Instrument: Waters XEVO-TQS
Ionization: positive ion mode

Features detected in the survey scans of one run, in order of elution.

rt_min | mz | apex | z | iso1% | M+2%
7.32 | 125.206 | 3.1e6 | - | - | -
7.34 | 256.865 | 3.3e6 | - | - | -
7.34 | 132.631 | 3.1e6 | - | - | -
7.34 | 300.900 | 3.0e6 | - | - | -
7.34 | 142.807 | 2.7e6 | - | - | -
7.34 | 406.060 | 2.5e6 | - | - | -
7.34 | 121.814 | 2.4e6 | - | - | -
7.35 | 229.854 | 3.7e6 | - | - | -
7.35 | 387.755 | 3.3e6 | - | - | -
7.35 | 226.654 | 3.0e6 | - | - | -
7.35 | 134.807 | 2.3e6 | - | - | -
7.37 | 229.662 | 3.8e6 | - | - | -
7.37 | 387.627 | 3.6e6 | - | - | -
7.37 | 330.278 | 3.3e6 | - | - | -
7.37 | 252.704 | 2.6e6 | - | - | -
7.39 | 329.318 | 3.8e6 | - | - | -
7.39 | 288.547 | 3.8e6 | - | - | -
7.39 | 326.246 | 3.7e6 | - | - | -
7.40 | 137.687 | 2.9e6 | - | - | -
7.40 | 230.430 | 2.9e6 | - | - | -
7.42 | 301.028 | 3.8e6 | - | - | -
7.42 | 173.146 | 3.4e6 | - | - | -
7.42 | 250.400 | 3.0e6 | - | - | -
7.42 | 121.942 | 2.9e6 | - | - | -
7.42 | 252.640 | 2.8e6 | - | - | -
7.42 | 176.026 | 2.6e6 | - | - | -
7.44 | 252.512 | 3.3e6 | - | - | -
7.44 | 191.835 | 3.2e6 | - | - | -
7.44 | 172.570 | 3.1e6 | - | - | -
7.45 | 191.963 | 3.7e6 | - | - | -
7.45 | 387.691 | 3.4e6 | - | - | -
7.45 | 172.954 | 3.4e6 | - | - | -
7.45 | 121.878 | 3.2e6 | - | - | -
7.45 | 132.951 | 2.8e6 | - | - | -
7.47 | 388.203 | 3.2e6 | - | - | -
7.47 | 129.814 | 2.8e6 | - | - | -
7.47 | 292.643 | 2.7e6 | - | - | -
7.49 | 120.214 | 3.8e6 | - | - | -
7.49 | 139.223 | 3.0e6 | - | - | -
7.49 | 227.294 | 2.9e6 | - | - | -
7.54 | 191.771 | 3.2e6 | - | - | -
7.55 | 229.662 | 3.5e6 | - | - | -
7.55 | 220.638 | 3.5e6 | - | - | -
7.55 | 277.474 | 3.3e6 | - | - | -
7.55 | 176.154 | 3.0e6 | - | - | -
7.57 | 288.867 | 3.5e6 | - | - | -
7.59 | 220.958 | 3.8e6 | - | - | -
7.59 | 241.567 | 3.5e6 | - | - | -
7.59 | 256.481 | 3.4e6 | - | - | -
7.59 | 241.887 | 3.4e6 | - | - | -
7.59 | 221.214 | 3.3e6 | - | - | -
7.59 | 121.750 | 3.1e6 | - | - | -
7.59 | 282.915 | 3.0e6 | - | - | -
7.59 | 240.415 | 2.9e6 | - | - | -
7.59 | 130.070 | 2.7e6 | - | - | -
7.59 | 208.925 | 2.7e6 | - | - | -
7.59 | 191.643 | 2.6e6 | - | - | -
7.60 | 230.238 | 3.7e6 | - | - | -
7.60 | 195.036 | 3.7e6 | - | - | -
7.60 | 173.530 | 3.6e6 | - | - | -
7.60 | 119.510 | 2.8e6 | - | - | -
7.62 | 163.417 | 3.6e6 | - | - | -
7.62 | 174.234 | 3.6e6 | - | - | -
7.62 | 132.951 | 3.3e6 | - | - | -
7.62 | 173.658 | 3.3e6 | - | - | -
7.62 | 142.935 | 3.1e6 | - | - | -
7.64 | 172.826 | 3.7e6 | - | - | -
7.64 | 138.455 | 3.6e6 | - | - | -
7.64 | 143.063 | 3.2e6 | - | - | -
7.65 | 221.086 | 3.4e6 | - | - | -
7.65 | 121.878 | 3.1e6 | - | - | -
7.65 | 175.834 | 3.0e6 | - | - | -
7.67 | 256.929 | 3.6e6 | - | - | -
7.67 | 256.545 | 3.4e6 | - | - | -
7.67 | 173.402 | 3.0e6 | - | - | -
7.69 | 161.305 | 3.5e6 | - | - | -
7.69 | 226.526 | 3.3e6 | - | - | -
7.70 | 189.659 | 3.7e6 | - | - | -
7.70 | 194.652 | 3.2e6 | - | - | -
7.70 | 129.942 | 3.2e6 | - | - | -
7.70 | 129.878 | 3.2e6 | - | - | -
7.70 | 272.930 | 3.2e6 | - | - | -
7.70 | 134.807 | 3.2e6 | - | - | -
7.70 | 129.814 | 2.6e6 | - | - | -
7.70 | 268.065 | 2.5e6 | - | - | -
7.70 | 132.503 | 2.5e6 | - | - | -
7.72 | 227.294 | 3.0e6 | - | - | -
7.74 | 173.722 | 3.7e6 | - | - | -
7.74 | 288.803 | 3.6e6 | - | - | -
7.74 | 194.972 | 2.9e6 | - | - | -
7.75 | 60.497 | 3.2e6 | - | - | -
7.75 | 173.274 | 3.2e6 | - | - | -
7.77 | 119.638 | 3.7e6 | - | - | -
7.77 | 227.358 | 3.6e6 | - | - | -
7.77 | 172.698 | 3.6e6 | - | - | -
7.77 | 289.187 | 2.9e6 | - | - | -
7.79 | 246.816 | 3.4e6 | - | - | -
7.79 | 246.752 | 3.2e6 | - | - | -
7.79 | 246.688 | 2.4e6 | - | - | -
7.80 | 195.100 | 3.6e6 | - | - | -
7.80 | 194.908 | 3.6e6 | - | - | -
7.80 | 288.995 | 3.6e6 | - | - | -
7.80 | 300.772 | 3.2e6 | - | - | -
7.80 | 247.008 | 3.0e6 | - | - | -
7.82 | 296.548 | 3.3e6 | - | - | -
7.82 | 132.695 | 2.7e6 | - | - | -
7.84 | 194.780 | 3.5e6 | - | - | -
7.84 | 132.823 | 3.3e6 | - | - | -
7.85 | 230.046 | 3.6e6 | - | - | -
7.85 | 246.944 | 3.5e6 | - | - | -
7.85 | 262.881 | 3.3e6 | - | - | -
7.85 | 227.294 | 3.2e6 | - | - | -
7.85 | 272.994 | 2.6e6 | - | - | -
7.85 | 388.459 | 2.5e6 | - | - | -
7.87 | 147.352 | 3.4e6 | - | - | -
7.87 | 297.252 | 3.2e6 | - | - | -
7.90 | 190.171 | 3.6e6 | - | - | -
7.90 | 224.862 | 3.5e6 | - | - | -
7.94 | 102.676 | 3.2e6 | - | - | -
7.94 | 189.723 | 3.2e6 | - | - | -
7.94 | 138.455 | 3.0e6 | - | - | -
7.95 | 227.166 | 3.6e6 | - | - | -
7.95 | 224.926 | 3.5e6 | - | - | -
7.95 | 139.223 | 3.4e6 | - | - | -
7.95 | 173.914 | 3.3e6 | - | - | -
7.97 | 273.058 | 3.8e6 | - | - | -
7.97 | 194.716 | 3.6e6 | - | - | -
7.97 | 190.107 | 3.4e6 | - | - | -
7.97 | 256.673 | 3.3e6 | - | - | -
7.97 | 226.590 | 3.3e6 | - | - | -
7.97 | 173.466 | 3.2e6 | - | - | -
7.99 | 189.531 | 3.1e6 | - | - | -
8.02 | 272.994 | 3.5e6 | - | - | -
8.02 | 173.530 | 3.2e6 | - | - | -
8.04 | 406.445 | 3.7e6 | - | - | -
8.04 | 289.059 | 2.9e6 | - | - | -
8.05 | 228.190 | 3.8e6 | - | - | -
8.05 | 326.630 | 3.6e6 | - | - | -
8.05 | 194.652 | 3.6e6 | - | - | -
8.05 | 132.567 | 3.3e6 | - | - | -
8.05 | 173.594 | 3.3e6 | - | - | -
8.07 | 334.759 | 3.6e6 | - | - | -
8.07 | 227.614 | 3.5e6 | - | - | -
8.07 | 177.306 | 3.2e6 | - | - | -
8.09 | 194.780 | 3.8e6 | - | - | -
8.09 | 230.174 | 3.7e6 | - | - | -
8.09 | 272.930 | 3.7e6 | - | - | -
8.09 | 129.622 | 3.6e6 | - | - | -
8.09 | 150.296 | 3.3e6 | - | - | -
8.09 | 256.865 | 3.1e6 | - | - | -
8.10 | 172.698 | 3.3e6 | - | - | -
8.12 | 192.155 | 3.7e6 | - | - | -
8.12 | 129.878 | 3.6e6 | - | - | -
8.12 | 90.451 | 3.3e6 | - | - | -
8.12 | 288.739 | 3.3e6 | - | - | -
8.12 | 238.815 | 3.0e6 | - | - | -
8.14 | 164.377 | 3.6e6 | - | - | -
8.15 | 335.207 | 3.8e6 | - | - | -
8.15 | 148.312 | 3.7e6 | - | - | -
8.15 | 227.998 | 3.7e6 | - | - | -
8.15 | 226.718 | 3.6e6 | - | - | -
8.15 | 223.262 | 3.1e6 | - | - | -
8.15 | 129.686 | 2.9e6 | - | - | -
8.15 | 142.743 | 2.9e6 | - | - | -
8.17 | 172.762 | 3.7e6 | - | - | -
8.17 | 262.881 | 3.5e6 | - | - | -
8.20 | 172.826 | 3.6e6 | - | - | -
8.20 | 174.106 | 3.6e6 | - | - | -
8.20 | 195.164 | 3.5e6 | - | - | -
8.20 | 119.894 | 3.4e6 | - | - | -
8.20 | 120.470 | 3.3e6 | - | - | -
8.20 | 173.594 | 3.2e6 | - | - | -
8.20 | 399.404 | 2.8e6 | - | - | -
8.22 | 301.156 | 3.8e6 | - | - | -
8.24 | 256.673 | 3.4e6 | - | - | -
8.24 | 189.403 | 3.1e6 | - | - | -
8.24 | 121.878 | 3.1e6 | - | - | -
8.24 | 121.942 | 3.1e6 | - | - | -
8.25 | 138.455 | 3.8e6 | - | - | -
8.25 | 175.386 | 3.7e6 | - | - | -
8.25 | 175.770 | 3.1e6 | - | - | -
8.25 | 301.220 | 3.0e6 | - | - | -
8.25 | 195.228 | 2.8e6 | - | - | -
8.25 | 172.634 | 2.4e6 | - | - | -
8.27 | 176.026 | 3.6e6 | - | - | -
8.27 | 102.932 | 3.5e6 | - | - | -
8.27 | 227.294 | 3.5e6 | - | - | -
8.27 | 288.675 | 3.1e6 | - | - | -
8.27 | 189.467 | 3.0e6 | - | - | -
8.27 | 272.994 | 2.9e6 | - | - | -
8.29 | 226.654 | 3.6e6 | - | - | -
8.29 | 300.900 | 3.6e6 | - | - | -
8.29 | 173.146 | 3.4e6 | - | - | -
8.30 | 102.804 | 3.7e6 | - | - | -
8.30 | 191.963 | 3.2e6 | - | - | -
8.30 | 256.929 | 3.1e6 | - | - | -
8.30 | 238.879 | 3.0e6 | - | - | -
8.30 | 159.321 | 2.5e6 | - | - | -
8.32 | 190.171 | 3.2e6 | - | - | -
8.32 | 194.716 | 3.2e6 | - | - | -
8.32 | 173.658 | 2.9e6 | - | - | -
8.34 | 189.595 | 3.5e6 | - | - | -
8.34 | 122.070 | 3.2e6 | - | - | -
8.34 | 192.155 | 3.1e6 | - | - | -
8.34 | 121.686 | 3.1e6 | - | - | -
8.34 | 172.762 | 3.0e6 | - | - | -
8.34 | 132.887 | 2.8e6 | - | - | -
8.35 | 148.312 | 3.6e6 | - | - | -
8.35 | 174.170 | 2.9e6 | - | - | -
8.35 | 137.687 | 2.8e6 | - | - | -
8.37 | 122.006 | 3.8e6 | - | - | -
8.37 | 288.931 | 3.7e6 | - | - | -
8.37 | 148.056 | 3.5e6 | - | - | -
8.37 | 227.358 | 3.4e6 | - | - | -
8.37 | 133.015 | 3.3e6 | - | - | -
8.37 | 301.028 | 3.3e6 | - | - | -
8.37 | 256.737 | 2.8e6 | - | - | -
8.37 | 288.803 | 2.4e6 | - | - | -
8.37 | 300.772 | 2.3e6 | - | - | -
8.39 | 189.723 | 3.8e6 | - | - | -
8.39 | 398.572 | 3.4e6 | - | - | -
8.39 | 300.708 | 2.8e6 | - | - | -
8.39 | 300.580 | 2.8e6 | - | - | -
8.40 | 256.801 | 3.3e6 | - | - | -
8.40 | 288.419 | 2.9e6 | - | - | -
8.40 | 161.817 | 2.4e6 | - | - | -
8.40 | 88.723 | 2.4e6 | - | - | -
8.42 | 194.588 | 3.4e6 | - | - | -
8.42 | 191.835 | 3.4e6 | - | - | -
8.42 | 75.346 | 3.3e6 | - | - | -
8.42 | 103.124 | 2.8e6 | - | - | -
8.42 | 149.400 | 2.6e6 | - | - | -
8.42 | 216.541 | 2.6e6 | - | - | -
8.42 | 238.687 | 2.2e6 | - | - | -
8.44 | 190.107 | 3.6e6 | - | - | -
8.44 | 272.610 | 2.9e6 | - | - | -
8.44 | 102.996 | 2.8e6 | - | - | -
8.45 | 99.220 | 3.7e6 | - | - | -
8.45 | 301.092 | 3.3e6 | - | - | -
8.45 | 191.451 | 3.3e6 | - | - | -
8.45 | 217.245 | 3.3e6 | - | - | -
8.47 | 175.642 | 3.3e6 | - | - | -
8.47 | 184.155 | 3.3e6 | - | - | -
8.47 | 138.391 | 3.1e6 | - | - | -
8.47 | 190.235 | 3.1e6 | - | - | -
8.47 | 116.885 | 2.5e6 | - | - | -
8.47 | 130.262 | 2.1e6 | - | - | -
8.49 | 150.296 | 3.6e6 | - | - | -
8.49 | 129.942 | 2.8e6 | - | - | -
8.50 | 189.467 | 3.7e6 | - | - | -
8.50 | 189.979 | 3.6e6 | - | - | -
8.50 | 288.675 | 3.3e6 | - | - | -
8.50 | 148.312 | 3.0e6 | - | - | -
8.50 | 288.995 | 2.9e6 | - | - | -
8.50 | 288.483 | 2.9e6 | - | - | -
8.50 | 164.953 | 2.4e6 | - | - | -
8.50 | 129.750 | 2.4e6 | - | - | -
8.50 | 398.508 | 2.2e6 | - | - | -
8.52 | 134.679 | 3.1e6 | - | - | -
8.52 | 282.659 | 3.0e6 | - | - | -
8.52 | 132.951 | 2.9e6 | - | - | -
8.52 | 172.634 | 2.2e6 | - | - | -
8.52 | 177.754 | 2.1e6 | - | - | -
8.54 | 227.230 | 3.7e6 | - | - | -
8.54 | 129.558 | 3.0e6 | - | - | -
8.54 | 172.698 | 3.0e6 | - | - | -
8.54 | 161.881 | 2.7e6 | - | - | -
8.54 | 194.652 | 2.6e6 | - | - | -
8.54 | 147.800 | 2.4e6 | - | - | -
8.54 | 121.494 | 1.9e6 | - | - | -
8.56 | 130.198 | 3.2e6 | - | - | -
8.56 | 190.171 | 3.2e6 | - | - | -
8.56 | 161.305 | 3.2e6 | - | - | -
8.56 | 229.086 | 3.0e6 | - | - | -
8.56 | 134.871 | 2.7e6 | - | - | -
8.56 | 192.219 | 2.7e6 | - | - | -
8.56 | 272.802 | 2.6e6 | - | - | -
8.56 | 207.133 | 2.5e6 | - | - | -
8.57 | 88.851 | 2.8e6 | - | - | -
8.57 | 217.181 | 2.4e6 | - | - | -
8.57 | 238.879 | 2.3e6 | - | - | -
8.59 | 191.963 | 3.7e6 | - | - | -
8.59 | 121.878 | 3.2e6 | - | - | -
8.59 | 227.166 | 3.1e6 | - | - | -
8.59 | 173.466 | 2.7e6 | - | - | -
8.59 | 147.416 | 2.3e6 | - | - | -
8.61 | 173.658 | 3.2e6 | - | - | -
8.61 | 272.546 | 3.1e6 | - | - | -
8.61 | 194.844 | 2.7e6 | - | - | -
8.62 | 120.406 | 3.3e6 | - | - | -
8.62 | 191.707 | 2.9e6 | - | - | -
8.62 | 256.481 | 2.7e6 | - | - | -
8.64 | 147.928 | 2.3e6 | - | - | -
8.66 | 142.743 | 3.3e6 | - | - | -
8.66 | 262.945 | 3.0e6 | - | - | -
8.66 | 89.043 | 2.6e6 | - | - | -
8.66 | 142.551 | 2.5e6 | - | - | -
8.66 | 142.807 | 2.5e6 | - | - | -
8.66 | 147.736 | 2.4e6 | - | - | -
8.67 | 134.807 | 3.0e6 | - | - | -
8.67 | 300.964 | 2.7e6 | - | - | -
8.67 | 278.370 | 2.6e6 | - | - | -
8.67 | 116.629 | 2.5e6 | - | - | -
8.67 | 117.013 | 2.3e6 | - | - | -
8.67 | 159.321 | 2.1e6 | - | - | -
8.69 | 134.935 | 3.7e6 | - | - | -
8.69 | 132.887 | 3.4e6 | - | - | -
8.69 | 288.803 | 2.9e6 | - | - | -
8.69 | 164.377 | 2.5e6 | - | - | -
8.69 | 138.007 | 2.2e6 | - | - | -
8.69 | 207.069 | 2.1e6 | - | - | -
8.71 | 131.351 | 3.8e6 | - | - | -
8.71 | 216.541 | 3.4e6 | - | - | -
8.71 | 132.823 | 3.0e6 | - | - | -
8.71 | 279.330 | 2.8e6 | - | - | -
8.71 | 138.071 | 2.8e6 | - | - | -
8.71 | 116.821 | 2.7e6 | - | - | -
8.71 | 137.751 | 2.5e6 | - | - | -
8.71 | 124.950 | 2.3e6 | - | - | -
8.71 | 89.107 | 1.6e6 | - | - | -
8.72 | 176.026 | 3.5e6 | - | - | -
8.72 | 133.143 | 3.0e6 | - | - | -
8.72 | 272.610 | 2.9e6 | - | - | -
8.72 | 133.015 | 2.7e6 | - | - | -
8.72 | 75.346 | 2.5e6 | - | - | -
8.72 | 121.622 | 2.5e6 | - | - | -
8.72 | 191.579 | 1.9e6 | - | - | -
8.74 | 142.871 | 2.8e6 | - | - | -
8.74 | 129.750 | 2.4e6 | - | - | -
8.74 | 228.446 | 2.4e6 | - | - | -
8.76 | 134.551 | 2.5e6 | - | - | -
8.76 | 125.078 | 2.5e6 | - | - | -
8.76 | 203.036 | 2.4e6 | - | - | -
8.76 | 102.676 | 2.2e6 | - | - | -
8.76 | 228.574 | 2.1e6 | - | - | -
8.77 | 256.993 | 3.5e6 | - | - | -
8.77 | 173.210 | 3.0e6 | - | - | -
8.77 | 194.716 | 2.8e6 | - | - | -
8.77 | 142.999 | 2.6e6 | - | - | -
8.77 | 142.935 | 2.5e6 | - | - | -
8.77 | 125.142 | 2.3e6 | - | - | -
8.77 | 238.815 | 2.2e6 | - | - | -
8.77 | 164.825 | 2.1e6 | - | - | -
8.79 | 256.737 | 3.1e6 | - | - | -
8.79 | 227.294 | 3.1e6 | - | - | -
8.79 | 88.659 | 2.8e6 | - | - | -
8.79 | 175.578 | 2.7e6 | - | - | -
8.79 | 288.419 | 2.4e6 | - | - | -
8.81 | 116.501 | 3.6e6 | - | - | -
8.81 | 147.992 | 3.5e6 | - | - | -
8.81 | 161.305 | 2.8e6 | - | - | -
8.81 | 272.930 | 2.4e6 | - | - | -
8.81 | 135.127 | 2.2e6 | - | - | -
8.81 | 117.141 | 2.1e6 | - | - | -
8.81 | 239.071 | 2.0e6 | - | - | -
8.81 | 164.441 | 1.9e6 | - | - | -
8.82 | 180.378 | 3.1e6 | - | - | -
8.82 | 121.814 | 2.9e6 | - | - | -
8.82 | 122.006 | 2.4e6 | - | - | -
8.82 | 147.544 | 2.1e6 | - | - | -
8.84 | 119.574 | 3.7e6 | - | - | -
8.84 | 139.223 | 3.3e6 | - | - | -
8.84 | 133.079 | 3.0e6 | - | - | -
8.84 | 206.941 | 2.5e6 | - | - | -
8.84 | 142.679 | 2.1e6 | - | - | -
8.84 | 124.694 | 2.0e6 | - | - | -
8.84 | 172.698 | 2.0e6 | - | - | -
8.86 | 194.588 | 2.8e6 | - | - | -
8.86 | 147.864 | 2.7e6 | - | - | -
8.86 | 129.558 | 2.4e6 | - | - | -
8.87 | 216.477 | 3.4e6 | - | - | -
8.87 | 132.695 | 3.2e6 | - | - | -
8.87 | 256.609 | 3.0e6 | - | - | -
8.87 | 129.942 | 2.9e6 | - | - | -
8.87 | 88.723 | 2.7e6 | - | - | -
8.87 | 129.686 | 2.6e6 | - | - | -
8.87 | 98.324 | 2.2e6 | - | - | -
8.87 | 178.074 | 2.1e6 | - | - | -
8.87 | 102.740 | 1.9e6 | - | - | -
8.89 | 163.481 | 3.8e6 | - | - | -
8.89 | 176.346 | 3.0e6 | - | - | -
8.89 | 175.770 | 2.8e6 | - | - | -
8.89 | 137.687 | 2.7e6 | - | - | -
8.89 | 206.557 | 2.5e6 | - | - | -
8.89 | 256.929 | 2.5e6 | - | - | -
8.89 | 184.155 | 2.2e6 | - | - | -
8.89 | 206.749 | 2.2e6 | - | - | -
8.89 | 227.358 | 2.2e6 | - | - | -
8.89 | 194.908 | 2.1e6 | - | - | -
8.91 | 139.095 | 3.7e6 | - | - | -
8.91 | 134.871 | 2.4e6 | - | - | -
8.91 | 192.923 | 2.3e6 | - | - | -
8.91 | 119.446 | 2.3e6 | - | - | -
8.91 | 124.566 | 2.1e6 | - | - | -
8.91 | 130.198 | 2.1e6 | - | - | -
8.91 | 183.899 | 1.9e6 | - | - | -
8.92 | 216.605 | 3.3e6 | - | - | -
8.92 | 75.346 | 2.9e6 | - | - | -
8.92 | 102.804 | 2.4e6 | - | - | -
8.92 | 162.265 | 1.9e6 | - | - | -
